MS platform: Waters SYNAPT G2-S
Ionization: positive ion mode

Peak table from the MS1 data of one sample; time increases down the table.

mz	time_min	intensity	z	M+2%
203.176	11.59	1.4e2	-	-
414.145	11.60	2.9e2	-	-
295.203	11.60	2.8e2	-	-
230.244	11.60	2.8e2	-	-
646.319	11.60	2.3e2	-	-
263.044	11.60	2.1e2	-	-
785.308	11.60	1.8e2	-	-
825.356	11.60	1.4e2	-	-
413.270	11.60	3.3e2	-	-
662.297	11.60	3.3e2	1	-
251.198	11.60	3.0e2	-	-
416.385	11.60	2.0e2	-	-
127.973	11.60	2.0e2	-	-
321.244	11.60	1.2e2	-	-
451.181	11.64	4.1e2	-	-
179.082	11.64	3.4e2	-	-
621.346	11.64	3.2e2	-	-
489.227	11.64	2.9e2	-	-
123.085	11.64	2.8e2	-	-
253.215	11.64	2.0e2	-	-
207.113	11.64	1.9e2	-	-
302.081	11.64	1.9e2	-	-
191.175	11.66	3.2e2	-	-
219.135	11.66	2.8e2	-	-
195.170	11.66	2.6e2	-	-
192.144	11.66	1.8e2	-	-
209.093	11.66	1.8e2	-	-
462.278	11.69	3.0e2	-	-
77.031	11.69	2.9e2	-	-
449.272	11.69	2.7e2	-	-
179.102	11.69	2.6e2	-	-
241.067	11.69	2.4e2	-	-
175.108	11.69	1.9e2	-	-
125.967	11.69	1.7e2	-	-
326.378	11.72	4.2e2	-	-
214.213	11.72	4.0e2	-	-
207.171	11.72	3.8e2	-	-
587.382	11.72	3.8e2	-	-
179.029	11.72	2.9e2	-	-
372.352	11.72	2.4e2	-	-
